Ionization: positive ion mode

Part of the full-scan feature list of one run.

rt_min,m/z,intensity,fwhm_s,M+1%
2.10,280.163,3.0e3,2,-
2.11,364.680,6.5e3,2,-
2.11,383.027,3.6e3,2,-
2.11,289.926,3.3e3,124,-
2.11,540.259,2.6e3,2,51
2.11,220.117,1.2e4,1,-
2.11,566.293,1.0e4,2,27
2.11,302.624,9.1e3,2,32
2.11,284.150,6.7e3,2,-
2.11,495.255,6.2e3,2,-
2.11,195.122,3.8e3,2,-
2.11,438.233,3.4e3,2,-
2.11,233.077,3.1e3,2,-
2.12,394.202,4.5e3,2,-
2.12,375.457,3.1e3,2,-
2.12,361.208,2.9e3,2,27
2.12,493.227,2.7e3,2,-
2.13,145.001,3.9e3,25,-
2.13,90.528,2.7e3,3,-
2.13,453.557,7.7e3,2,77
2.13,335.920,3.9e3,2,-
2.13,271.913,3.6e3,2,-
2.13,388.713,3.3e3,2,-
2.14,384.115,1.0e4,2,17
2.14,396.706,4.4e3,1,-
2.14,336.167,2.9e3,2,-
2.15,315.191,6.5e3,2,50
2.15,397.217,5.9e3,2,50
2.15,592.702,4.1e3,3,-
2.15,315.717,3.3e3,3,-
2.15,300.688,2.6e3,2,53
2.15,592.504,2.5e3,2,-
2.15,424.196,7.5e3,3,41
2.15,801.313,4.8e3,2,41
2.15,401.158,3.9e3,2,48
2.15,461.251,3.7e3,2,29
2.15,472.281,3.6e3,2,54
2.15,494.085,3.3e3,2,67
2.15,650.330,3.1e3,2,-
2.15,823.293,3.1e3,2,39
2.15,399.414,2.8e3,2,-
2.16,423.143,1.1e4,2,44
2.16,779.336,9.7e3,2,33
2.16,450.262,7.3e3,2,43
2.16,344.639,4.8e3,2,34
2.16,347.850,4.5e3,2,67
2.16,247.128,4.4e3,2,-
2.16,592.898,4.0e3,3,-
2.16,494.254,3.9e3,2,62
2.16,521.273,3.3e3,2,-
2.16,412.154,3.2e3,2,36
2.16,592.905,3.6e3,3,-
2.16,282.907,3.3e3,4,-
2.16,330.111,3.3e3,2,-
2.16,593.103,2.9e3,3,-
2.16,420.132,2.6e3,2,-
2.16,621.264,2.5e3,2,-
2.17,431.533,6.5e3,2,59
2.17,236.070,5.4e3,5,-
2.17,329.186,3.4e3,2,35
2.17,642.058,1.0e4,3,109
2.17,514.052,9.3e3,2,-
2.17,843.090,7.7e3,2,136
2.17,272.933,7.0e3,17,-
2.17,513.849,6.5e3,2,14
2.17,635.804,4.7e3,2,62
2.17,651.796,4.4e3,3,40
2.17,165.046,4.2e3,46,-
2.17,353.533,3.3e3,2,56
2.17,638.565,3.1e3,3,-
2.17,855.741,3.0e3,2,171
2.17,241.999,2.9e3,3,-
2.17,850.753,2.7e3,2,-
2.18,642.310,1.5e4,2,-
2.18,507.063,1.2e4,3,-
2.18,422.553,1.1e4,3,-
2.18,514.250,6.4e3,3,-
2.18,442.276,5.9e3,3,-
2.18,642.809,4.8e3,3,-
2.18,652.044,3.0e3,2,-
2.18,272.169,1.5e4,3,-
2.18,528.242,8.8e3,2,47
2.18,547.214,7.4e3,2,50
2.18,365.145,4.8e3,2,55
2.18,550.222,4.7e3,2,61
2.18,539.231,4.6e3,2,64
2.18,638.317,3.3e3,3,62
2.18,282.903,3.3e3,5,-
2.19,451.754,3.5e3,2,54
2.19,403.718,3.5e3,2,-
2.19,451.920,3.1e3,3,-
2.19,130.014,3.1e3,2,-
2.19,541.903,2.9e3,3,-
2.19,239.966,7.7e3,10,-
2.19,380.633,4.4e3,2,37
2.19,464.216,4.2e3,2,-
2.19,266.180,2.6e3,3,-
2.20,497.750,5.8e3,3,59
2.20,207.110,4.0e3,2,-
2.20,331.506,1.2e4,2,56
2.20,496.755,6.7e3,2,55
2.20,201.042,4.3e3,2,-
2.20,336.628,3.9e3,2,-
2.20,634.305,2.7e3,2,-
2.20,504.754,2.6e3,3,86
2.21,456.901,1.1e4,2,69
2.21,236.073,5.1e3,3,-
2.21,505.008,3.1e3,2,-
2.21,195.958,2.9e3,3,-
2.21,405.134,3.9e3,2,-
2.21,354.443,2.9e3,2,-
2.22,386.702,1.4e4,2,41
2.22,139.018,1.3e4,234,-
2.22,202.013,6.9e3,145,-
2.22,403.560,3.4e3,2,97
2.22,241.995,2.8e3,3,-
2.22,593.327,3.6e3,2,33
2.22,446.261,3.5e3,2,-
2.22,481.240,3.1e3,3,53
2.22,524.758,3.0e3,3,52
2.22,402.189,2.5e3,2,42
2.23,417.244,5.2e3,2,-
2.23,561.032,5.1e3,2,-
2.23,407.868,3.5e3,3,-
2.23,401.146,2.8e3,3,-
2.23,449.678,1.5e4,2,39
2.23,384.184,6.9e3,3,38
2.23,729.414,5.5e3,2,33
2.23,472.758,4.2e3,2,66
2.23,407.873,3.5e3,2,55
2.23,560.276,3.4e3,2,-
2.23,356.207,2.6e3,2,-
2.23,533.266,2.6e3,3,-
2.23,522.257,2.5e3,3,-
2.24,441.693,6.5e3,2,54
2.24,600.550,5.1e3,2,81
2.24,485.359,3.8e3,2,27
2.24,398.535,2.8e3,2,60
2.24,512.009,2.5e3,2,-
2.24,664.250,1.2e4,3,59
2.24,600.800,8.5e3,3,-
2.24,427.546,6.3e3,2,58
2.24,703.730,4.5e3,3,55
2.24,602.783,3.5e3,3,46
2.24,672.235,2.7e3,3,61
2.25,599.774,1.5e4,2,62
2.25,661.237,1.4e4,2,55
2.25,613.775,1.2e4,3,55
2.25,629.747,6.5e3,3,53
2.25,424.700,5.8e3,2,41
2.25,400.186,3.6e3,2,85
2.25,392.861,3.2e3,3,-
2.25,640.809,3.2e3,3,60
2.25,650.218,3.1e3,3,-
2.25,403.484,2.8e3,2,-
2.25,650.728,2.6e3,2,-
2.25,597.245,2.5e3,2,-
2.25,607.305,2.5e3,2,-
2.26,320.079,4.5e3,5,-
2.26,435.251,3.6e3,2,-
2.26,435.046,2.8e3,2,-
2.26,266.648,2.7e3,2,-
2.26,543.808,2.6e3,2,-
2.26,586.338,5.0e3,2,56
2.26,403.217,4.7e3,3,42
2.26,532.286,2.5e3,2,-
2.27,270.188,3.2e3,3,-
2.27,236.992,3.1e3,9,-
2.27,368.712,2.7e3,3,-
2.27,229.155,8.3e3,2,-
2.27,575.279,5.8e3,2,28
2.27,328.667,5.4e3,2,-
2.27,318.175,5.1e3,2,-
2.27,573.795,4.3e3,3,71
2.27,307.116,4.1e3,3,36
2.27,457.514,3.4e3,2,44
2.27,457.768,3.4e3,2,34
2.28,470.230,9.4e3,2,88
2.28,715.832,9.0e3,2,67
2.28,433.168,5.9e3,2,-
2.28,418.265,5.6e3,2,-
2.28,726.823,5.6e3,2,61
2.28,618.377,5.2e3,3,38
2.28,704.841,5.0e3,2,75
2.28,484.887,5.0e3,3,69
2.28,282.907,3.2e3,9,-
2.28,241.995,3.0e3,3,-
2.28,434.903,8.7e3,2,10
2.28,326.427,7.8e3,2,-
2.28,326.679,6.5e3,2,-
2.28,716.330,6.4e3,2,44
2.28,618.384,5.6e3,2,35
2.28,327.523,5.3e3,2,40
2.28,390.891,4.5e3,3,-
2.28,286.175,4.4e3,3,-
2.28,604.290,2.9e3,2,-
2.28,490.785,2.9e3,2,78
2.28,476.756,2.8e3,2,63
2.29,543.955,1.5e4,2,85
2.29,366.215,9.8e3,3,34
